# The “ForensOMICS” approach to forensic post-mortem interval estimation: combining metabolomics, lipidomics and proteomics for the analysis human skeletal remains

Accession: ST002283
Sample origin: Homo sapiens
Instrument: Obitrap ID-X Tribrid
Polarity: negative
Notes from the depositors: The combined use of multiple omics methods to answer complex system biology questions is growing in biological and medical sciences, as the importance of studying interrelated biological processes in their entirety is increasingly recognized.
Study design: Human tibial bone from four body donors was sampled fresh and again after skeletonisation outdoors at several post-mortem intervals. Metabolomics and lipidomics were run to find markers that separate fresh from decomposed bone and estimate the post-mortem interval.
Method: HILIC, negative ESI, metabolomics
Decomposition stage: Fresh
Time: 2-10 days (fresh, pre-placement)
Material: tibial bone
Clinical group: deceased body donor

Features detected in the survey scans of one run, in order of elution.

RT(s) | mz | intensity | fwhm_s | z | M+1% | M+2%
170 | 650.446 | 5.6e4 | 5 | - | - | -
170 | 732.439 | 5.1e4 | 15 | - | - | -
170 | 396.205 | 3.8e4 | 5 | - | - | -
170 | 1019.696 | 3.8e4 | 5 | - | - | -
171 | 537.486 | 2.0e5 | 4 | 1 | 39 | -
171 | 513.377 | 1.9e5 | 10 | 1 | 34 | -
171 | 879.577 | 1.7e5 | 6 | - | - | -
171 | 821.574 | 1.6e5 | 11 | - | - | -
171 | 691.534 | 1.4e5 | 10 | 1 | 62 | -
171 | 833.574 | 1.3e5 | 9 | 1 | 64 | -
171 | 1003.668 | 1.1e5 | 5 | 1 | 59 | -
171 | 683.420 | 9.7e4 | 12 | 1 | 55 | -
171 | 763.531 | 8.8e4 | 7 | 1 | 57 | -
171 | 805.543 | 7.9e4 | 9 | - | - | -
171 | 822.615 | 7.5e4 | 11 | - | - | -
171 | 723.465 | 7.1e4 | 10 | - | - | -
171 | 849.566 | 6.4e4 | 8 | - | - | -
171 | 863.583 | 6.2e4 | 12 | - | - | -
171 | 766.552 | 5.9e4 | 18 | - | - | -
171 | 572.342 | 5.5e4 | 16 | - | - | -
171 | 862.607 | 5.4e4 | 11 | - | - | -
171 | 889.600 | 5.3e4 | 11 | - | - | -
171 | 679.440 | 5.2e4 | 9 | - | - | -
171 | 871.591 | 4.9e4 | 12 | - | - | -
171 | 477.155 | 4.5e4 | 9 | - | - | -
171 | 859.589 | 4.4e4 | 13 | - | - | -
171 | 359.260 | 4.3e4 | 6 | - | - | -
171 | 752.498 | 4.1e4 | 6 | - | - | -
171 | 749.481 | 3.9e4 | 8 | - | - | -
171 | 827.584 | 1.9e5 | 7 | - | - | -
171 | 825.569 | 1.9e5 | 7 | - | - | -
171 | 477.323 | 1.7e5 | 5 | 1 | 28 | -
171 | 695.507 | 1.7e5 | 15 | - | - | -
171 | 657.454 | 1.7e5 | 9 | 1 | 48 | -
171 | 511.173 | 1.6e5 | 11 | - | - | -
171 | 616.282 | 1.4e5 | 5 | 1 | 27 | -
171 | 660.398 | 1.3e5 | 12 | - | - | -
171 | 847.589 | 1.2e5 | 29 | - | - | -
171 | 499.361 | 1.1e5 | 6 | - | - | -
171 | 591.460 | 1.0e5 | 6 | 1 | 31 | -
171 | 470.357 | 8.8e4 | 6 | - | - | -
171 | 540.364 | 7.1e4 | 7 | - | - | -
171 | 406.268 | 6.5e4 | 9 | - | - | -
171 | 749.518 | 4.9e4 | 9 | - | - | -
171 | 441.279 | 4.9e4 | 11 | - | - | -
171 | 375.255 | 4.7e4 | 11 | - | - | -
171 | 831.559 | 4.7e4 | 29 | - | - | -
171 | 751.496 | 4.7e4 | 11 | - | - | -
172 | 727.606 | 2.0e5 | 5 | 1 | 56 | 19
172 | 693.491 | 1.8e5 | 11 | - | - | -
172 | 853.599 | 1.8e5 | 8 | - | - | -
172 | 905.593 | 1.4e5 | 7 | 1 | 83 | -
172 | 439.281 | 1.3e5 | 9 | - | - | -
172 | 707.470 | 1.2e5 | 10 | - | - | -
172 | 684.269 | 1.1e5 | 5 | - | - | -
172 | 567.410 | 9.4e4 | 6 | - | - | -
172 | 451.322 | 8.1e4 | 8 | - | - | -
172 | 618.383 | 7.9e4 | 9 | 1 | 44 | -
172 | 467.300 | 7.5e4 | 7 | - | - | -
172 | 397.087 | 7.3e4 | 7 | - | - | -
172 | 743.490 | 7.3e4 | 8 | - | - | -
172 | 688.389 | 6.7e4 | 13 | - | - | -
172 | 714.519 | 6.4e4 | 8 | 1 | 63 | -
172 | 591.364 | 5.0e4 | 9 | - | - | -
172 | 753.547 | 5.0e4 | 11 | 1 | 67 | -
172 | 1021.715 | 4.5e4 | 3 | - | - | -
172 | 615.408 | 4.0e4 | 7 | - | - | -
172 | 921.733 | 4.0e4 | 3 | - | - | -
173 | 569.335 | 1.9e5 | 11 | 1 | 50 | 21
173 | 725.480 | 1.5e5 | 9 | - | - | -
173 | 590.279 | 1.3e5 | 5 | - | - | -
173 | 753.473 | 1.2e5 | 5 | 1 | 49 | -
173 | 379.177 | 8.6e4 | 5 | - | - | -
173 | 422.111 | 7.3e4 | 11 | - | - | -
173 | 397.305 | 6.8e4 | 5 | - | - | -
173 | 545.366 | 6.5e4 | 9 | - | - | -
173 | 729.505 | 6.4e4 | 12 | - | - | -
173 | 580.383 | 5.7e4 | 7 | - | - | -
173 | 752.256 | 5.7e4 | 5 | - | - | -
173 | 725.518 | 5.4e4 | 12 | - | - | -
173 | 646.421 | 5.2e4 | 4 | - | - | -
173 | 764.575 | 5.2e4 | 12 | - | - | -
173 | 767.491 | 4.9e4 | 8 | 1 | 69 | -
173 | 682.457 | 4.9e4 | 12 | - | - | -
173 | 449.269 | 4.9e4 | 8 | - | - | -
173 | 683.153 | 4.4e4 | 5 | - | - | -
173 | 474.156 | 4.1e4 | 10 | - | - | -
173 | 669.491 | 2.1e5 | 8 | 1 | 40 | -
173 | 481.329 | 2.0e5 | 11 | 1 | 30 | -
173 | 851.584 | 1.8e5 | 9 | 1 | 68 | -
173 | 537.320 | 1.4e5 | 7 | 1 | 40 | -
173 | 689.436 | 1.1e5 | 6 | 1 | 47 | -
173 | 617.380 | 1.0e5 | 5 | - | - | -
173 | 731.439 | 9.5e4 | 14 | - | - | -
173 | 861.605 | 8.7e4 | 10 | - | - | -
173 | 618.351 | 8.6e4 | 11 | - | - | -
173 | 506.322 | 8.2e4 | 5 | - | - | -
173 | 696.510 | 7.8e4 | 12 | - | - | -
173 | 411.268 | 7.5e4 | 7 | - | - | -
173 | 751.532 | 7.3e4 | 9 | 1 | 51 | -
173 | 400.146 | 6.9e4 | 4 | - | - | -
173 | 747.527 | 6.2e4 | 6 | - | - | -
173 | 361.124 | 6.2e4 | 5 | - | - | -
173 | 586.357 | 6.0e4 | 8 | - | - | -
173 | 747.465 | 5.5e4 | 6 | - | - | -
173 | 1104.967 | 4.9e4 | 2 | - | - | -
173 | 547.178 | 4.8e4 | 5 | - | - | -
173 | 775.533 | 4.8e4 | 6 | - | - | -
173 | 874.583 | 4.2e4 | 4 | - | - | -
173 | 893.594 | 4.2e4 | 5 | - | - | -
173 | 682.494 | 4.1e4 | 16 | - | - | -
173 | 431.190 | 4.1e4 | 6 | - | - | -
173 | 467.372 | 3.8e4 | 5 | - | - | -
174 | 673.444 | 1.5e5 | 9 | 1 | 54 | -
174 | 559.382 | 1.1e5 | 11 | - | - | -
174 | 716.456 | 1.1e5 | 6 | - | - | -
174 | 644.399 | 1.1e5 | 5 | - | - | -
174 | 717.467 | 9.4e4 | 5 | - | - | -
174 | 527.287 | 9.1e4 | 11 | 1 | 53 | -
174 | 780.565 | 8.4e4 | 10 | - | - | -
174 | 705.492 | 8.3e4 | 9 | 1 | 44 | -
174 | 697.447 | 8.1e4 | 12 | - | - | -
174 | 521.325 | 6.7e4 | 9 | 1 | 48 | -
174 | 642.376 | 6.2e4 | 19 | - | - | -
174 | 721.449 | 6.2e4 | 7 | - | - | -
174 | 895.648 | 5.6e4 | 12 | - | - | -
174 | 923.502 | 5.6e4 | 6 | - | - | -
174 | 647.426 | 5.4e4 | 5 | - | - | -
174 | 793.542 | 5.4e4 | 12 | - | - | -
174 | 778.551 | 4.9e4 | 17 | - | - | -
174 | 1037.708 | 4.5e4 | 9 | - | - | -
174 | 779.490 | 4.5e4 | 8 | - | - | -
174 | 452.311 | 4.5e4 | 11 | - | - | -
174 | 503.339 | 4.3e4 | 4 | - | - | -
174 | 700.464 | 2.1e5 | 9 | - | - | -
174 | 710.488 | 1.1e5 | 22 | - | - | -
174 | 395.264 | 8.6e4 | 12 | - | - | -
174 | 496.338 | 8.3e4 | 5 | 1 | 39 | -
174 | 744.489 | 8.2e4 | 6 | - | - | -
174 | 718.472 | 7.6e4 | 9 | 1 | 53 | -
174 | 742.474 | 6.3e4 | 12 | - | - | -
174 | 740.458 | 6.1e4 | 7 | - | - | -
174 | 449.159 | 6.1e4 | 4 | - | - | -
174 | 724.464 | 5.8e4 | 20 | - | - | -
174 | 486.344 | 4.9e4 | 5 | - | - | -
174 | 903.577 | 3.7e4 | 9 | 1 | 73 | -
175 | 880.585 | 1.6e5 | 10 | 1 | 58 | 29
175 | 360.265 | 1.4e5 | 5 | 1 | 28 | 37
175 | 698.448 | 6.7e4 | 15 | - | - | -
175 | 715.454 | 5.8e4 | 13 | - | - | -
175 | 463.325 | 4.3e4 | 12 | - | - | -
175 | 855.612 | 4.2e4 | 14 | - | - | -
175 | 613.429 | 4.1e4 | 16 | - | - | -
175 | 615.166 | 3.7e4 | 6 | - | - | -
176 | 675.387 | 8.6e4 | 13 | - | - | -
176 | 728.496 | 1.9e5 | 12 | - | - | -
176 | 681.489 | 1.2e5 | 15 | - | - | -
176 | 726.480 | 1.0e5 | 15 | - | - | -
176 | 496.373 | 9.5e4 | 6 | - | - | -
176 | 416.281 | 9.4e4 | 27 | - | - | -
176 | 799.464 | 8.7e4 | 6 | 1 | 66 | -
176 | 767.564 | 8.5e4 | 20 | 1 | 42 | -
176 | 541.372 | 6.7e4 | 13 | - | - | -
176 | 441.356 | 5.3e4 | 10 | - | - | -
176 | 571.382 | 4.7e4 | 7 | - | - | -
176 | 549.354 | 4.5e4 | 8 | - | - | -
176 | 367.085 | 4.4e4 | 16 | - | - | -
177 | 576.372 | 6.8e4 | 9 | 1 | 31 | -
177 | 479.318 | 3.8e4 | 5 | - | - | -
177 | 575.369 | 3.8e4 | 12 | - | - | -
177 | 374.905 | 4.1e4 | 27 | - | - | -
177 | 370.158 | 3.7e4 | 17 | - | - | -
178 | 477.356 | 4.5e4 | 7 | - | - | -
178 | 655.156 | 1.9e5 | 5 | 1 | 65 | 40
178 | 577.445 | 1.4e5 | 6 | 1 | 38 | -
178 | 825.479 | 8.3e4 | 6 | 1 | 47 | -
178 | 797.448 | 6.7e4 | 6 | 1 | 39 | -
178 | 403.262 | 5.0e4 | 6 | - | - | -
180 | 473.304 | 1.0e5 | 12 | 1 | 34 | -
180 | 552.365 | 7.7e4 | 5 | 1 | 42 | -
181 | 605.334 | 4.4e4 | 8 | - | - | -
181 | 537.377 | 1.4e5 | 7 | 1 | 38 | -
181 | 585.398 | 1.2e5 | 13 | 1 | 37 | -
181 | 719.507 | 5.1e4 | 18 | - | - | -
181 | 832.531 | 4.7e4 | 5 | - | - | -
181 | 467.335 | 3.9e4 | 8 | - | - | -
183 | 375.273 | 4.6e4 | 7 | - | - | -
184 | 834.546 | 1.6e5 | 10 | 1 | 56 | 28
184 | 583.381 | 3.9e4 | 10 | - | - | -
184 | 737.517 | 7.1e4 | 23 | - | - | -
185 | 831.595 | 1.4e5 | 45 | - | - | -
185 | 532.300 | 8.6e4 | 5 | 1 | 37 | -
185 | 693.545 | 7.6e4 | 3 | - | - | -
185 | 369.172 | 5.4e4 | 5 | - | - | -
185 | 553.408 | 5.3e4 | 6 | - | - | -
185 | 741.548 | 3.8e4 | 7 | - | - | -
186 | 391.260 | 1.0e5 | 9 | 1 | 29 | 36
186 | 368.290 | 8.7e4 | 6 | - | - | -
186 | 429.281 | 3.9e4 | 6 | - | - | -
187 | 401.289 | 1.3e5 | 7 | 1 | 27 | -
